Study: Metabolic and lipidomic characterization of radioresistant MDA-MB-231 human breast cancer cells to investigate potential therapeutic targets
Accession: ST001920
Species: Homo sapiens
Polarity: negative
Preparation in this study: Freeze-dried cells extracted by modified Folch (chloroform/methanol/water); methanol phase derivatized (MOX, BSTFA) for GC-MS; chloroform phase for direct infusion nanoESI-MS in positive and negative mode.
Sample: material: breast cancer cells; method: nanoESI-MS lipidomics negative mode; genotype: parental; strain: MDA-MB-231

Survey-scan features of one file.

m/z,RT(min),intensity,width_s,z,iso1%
758.5,0.62,4.1e3,20,-,-
773.6,0.62,2.5e3,6,-,-
1066.7,0.62,2.4e3,7,-,-
1067.2,0.62,2.4e3,13,-,-
589.1,0.63,4.3e3,11,-,-
512.1,0.63,2.4e3,5,-,-
634.8,0.63,2.8e3,17,-,-
587.9,0.63,4.9e3,8,-,-
567.5,0.63,3.8e3,3,-,-
1042.7,0.63,2.5e3,2,1,75
838.5,0.63,2.4e3,2,1,68
759.9,0.63,6.2e3,1,-,-
581.2,0.63,3.5e3,5,-,-
762.4,0.63,2.7e3,7,1,57
746.6,0.63,2.6e3,4,-,-
835.6,0.63,6.0e3,5,-,-
510.3,0.63,3.4e3,5,-,-
1062.5,0.63,2.8e3,11,-,-
883.5,0.63,2.7e3,5,1,75
642.0,0.63,2.4e3,3,-,-
885.3,0.64,5.8e3,1,-,-
790.5,0.64,4.4e3,3,-,-
557.0,0.64,4.1e3,2,-,-
508.6,0.64,3.7e3,2,-,-
722.6,0.64,2.3e3,5,-,-
844.6,0.64,2.2e3,1,-,-
608.8,0.64,6.1e3,1,-,-
861.6,0.64,4.4e3,7,-,-
818.5,0.64,3.9e3,4,-,-
550.1,0.64,3.8e3,5,-,-
722.7,0.64,2.9e3,1,-,-
649.0,0.64,2.3e3,7,-,-
607.3,0.64,3.6e3,4,-,-
806.6,0.64,3.4e3,9,-,-
762.4,0.64,3.3e3,4,-,-
810.3,0.64,3.2e3,12,-,-
614.4,0.64,2.9e3,5,-,-
640.2,0.64,2.7e3,3,-,-
606.4,0.64,2.6e3,1,-,-
631.7,0.64,2.4e3,3,-,-
557.0,0.64,5.2e3,9,-,-
583.8,0.64,4.8e3,2,-,-
578.3,0.64,4.6e3,3,-,-
549.0,0.64,2.7e3,5,-,-
507.3,0.64,2.5e3,5,-,-
568.7,0.64,2.5e3,1,-,-
1064.1,0.64,2.2e3,7,-,-
889.8,0.64,3.4e3,1,-,-
632.2,0.64,3.3e3,5,-,-
833.6,0.64,3.0e3,10,-,-
766.5,0.64,2.7e3,8,-,-
820.4,0.64,2.6e3,4,-,-
576.4,0.65,3.0e3,4,-,-
746.7,0.65,2.8e3,2,-,-
613.2,0.65,4.0e3,7,-,-
718.3,0.65,2.6e3,1,-,-
612.2,0.65,4.9e3,26,-,-
775.6,0.65,3.6e3,4,-,-
812.5,0.65,2.6e3,4,-,-
595.1,0.65,5.4e3,11,-,-
748.6,0.65,4.6e3,4,-,-
576.1,0.65,3.7e3,4,-,-
630.9,0.65,3.5e3,7,-,-
595.4,0.66,5.3e3,3,-,-
567.0,0.66,5.0e3,6,-,-
831.5,0.66,3.1e3,8,-,-
577.0,0.66,2.9e3,9,-,-
611.9,0.66,4.1e3,4,-,-
613.4,0.66,3.4e3,5,-,-
633.1,0.66,3.2e3,6,-,-
632.7,0.66,3.2e3,32,-,-
1038.4,0.66,2.8e3,2,-,-
718.6,0.66,4.0e3,7,-,-
1087.9,0.66,2.3e3,3,-,-
693.6,0.66,2.2e3,3,-,-
816.4,0.66,2.2e3,2,-,-
863.7,0.66,6.2e3,2,-,-
534.1,0.66,3.7e3,6,-,-
818.3,0.66,3.7e3,4,1,75
552.1,0.66,3.3e3,5,-,-
617.1,0.66,3.1e3,8,-,-
1064.9,0.66,2.6e3,5,-,-
839.5,0.66,2.3e3,6,-,-
804.5,0.66,2.2e3,9,-,-
568.2,0.66,5.4e3,7,-,-
608.0,0.66,5.3e3,7,-,-
568.3,0.66,4.8e3,2,-,-
614.1,0.66,3.4e3,8,-,-
1040.6,0.66,3.3e3,4,1,68
508.0,0.66,2.8e3,4,-,-
539.9,0.66,2.7e3,2,-,-
507.0,0.66,2.6e3,7,-,-
532.8,0.66,2.3e3,1,-,-
523.2,0.66,2.2e3,4,-,-
1088.5,0.66,2.2e3,5,-,-
789.3,0.67,5.4e3,7,-,-
789.5,0.67,4.8e3,6,-,-
556.6,0.67,4.3e3,5,-,-
746.4,0.67,2.6e3,2,-,-
749.6,0.67,2.6e3,8,-,-
834.1,0.67,2.4e3,1,-,-
612.5,0.67,4.4e3,6,-,-
593.4,0.67,4.1e3,5,-,-
721.6,0.67,2.4e3,2,-,-
864.8,0.67,2.2e3,1,-,-
793.5,0.67,2.2e3,4,-,-
592.1,0.67,5.4e3,4,-,-
592.2,0.67,5.1e3,8,-,-
559.8,0.67,4.0e3,2,-,-
550.8,0.67,2.4e3,3,-,-
836.5,0.67,3.9e3,3,-,-
510.6,0.67,3.5e3,1,-,-
719.6,0.67,2.7e3,5,-,-
617.6,0.67,2.4e3,1,-,-
483.0,0.67,2.2e3,9,-,-
566.4,0.67,5.9e3,1,-,-
577.2,0.67,3.2e3,9,-,-
862.7,0.67,2.7e3,1,-,-
821.5,0.67,2.2e3,8,-,-
650.1,0.68,2.5e3,6,-,-
793.6,0.68,2.3e3,2,-,-
1068.5,0.68,2.2e3,3,-,-
534.4,0.68,5.2e3,4,-,-
597.2,0.68,4.3e3,9,-,-
540.1,0.68,3.8e3,10,-,-
589.4,0.68,3.3e3,3,-,-
577.6,0.68,3.0e3,3,-,-
1068.7,0.68,2.6e3,9,-,-
634.0,0.68,2.3e3,16,-,-
843.5,0.68,2.2e3,2,-,-
807.6,0.68,5.3e3,6,-,-
569.2,0.68,2.7e3,6,-,-
648.5,0.68,2.3e3,11,-,-
785.3,0.68,6.2e3,2,-,-
888.6,0.68,4.5e3,7,-,-
596.4,0.68,4.1e3,2,-,-
862.6,0.68,2.8e3,7,-,-
620.0,0.68,2.3e3,6,-,-
864.6,0.69,3.6e3,7,-,-
639.9,0.69,3.3e3,7,-,-
776.5,0.69,3.2e3,4,-,-
618.2,0.69,2.7e3,7,-,-
579.8,0.69,2.6e3,4,-,-
832.3,0.69,2.6e3,8,-,-
832.5,0.69,2.6e3,6,-,-
1042.7,0.69,2.5e3,4,-,-
647.0,0.69,2.2e3,6,-,-
611.0,0.69,6.2e3,2,-,-
784.9,0.69,4.4e3,6,-,-
552.4,0.69,3.1e3,1,1,47
620.2,0.69,2.2e3,3,-,-
759.8,0.69,6.2e3,3,-,-
790.3,0.69,4.6e3,8,-,-
580.2,0.69,3.7e3,7,-,-
819.5,0.69,2.9e3,5,-,-
777.6,0.69,2.7e3,3,-,-
837.5,0.69,2.5e3,5,-,-
1014.5,0.69,2.3e3,17,-,-
774.8,0.69,2.3e3,4,-,-
589.1,0.69,4.1e3,14,-,-
775.6,0.69,3.1e3,4,-,-
746.7,0.69,3.0e3,2,-,-
580.5,0.69,2.9e3,4,-,-
622.2,0.69,2.5e3,8,-,-
789.9,0.69,2.5e3,1,-,-
745.6,0.69,2.4e3,5,-,-
732.4,0.69,2.3e3,9,-,-
630.9,0.69,3.4e3,7,-,-
552.2,0.69,3.2e3,4,-,-
534.1,0.69,3.1e3,2,-,-
773.7,0.69,2.7e3,4,-,-
811.3,0.69,2.4e3,7,-,-
886.6,0.70,5.7e3,6,-,-
784.0,0.70,3.8e3,12,-,-
622.6,0.70,2.7e3,24,-,-
862.5,0.70,2.5e3,5,-,-
791.5,0.70,2.4e3,10,-,-
746.4,0.70,2.4e3,3,-,-
745.6,0.70,2.4e3,2,-,-
774.3,0.70,2.3e3,8,-,-
783.2,0.70,2.2e3,5,-,-
601.2,0.70,2.2e3,3,-,-
606.2,0.70,3.4e3,5,-,-
508.3,0.70,2.8e3,2,-,-
721.6,0.70,2.8e3,10,-,-
578.3,0.70,5.9e3,2,-,-
557.1,0.70,4.5e3,7,-,-
557.4,0.70,3.8e3,2,-,-
618.3,0.70,2.8e3,5,-,-
810.8,0.70,2.7e3,2,-,-
616.7,0.70,2.3e3,1,-,-
623.0,0.70,2.2e3,6,-,-
583.0,0.70,6.2e3,25,-,-
818.4,0.70,4.1e3,6,-,-
1013.6,0.70,3.1e3,8,-,-
600.3,0.70,2.5e3,4,-,-
632.0,0.70,2.3e3,2,-,-
787.5,0.70,5.6e3,1,-,-
608.3,0.70,5.4e3,6,-,-
805.5,0.70,3.5e3,6,-,-
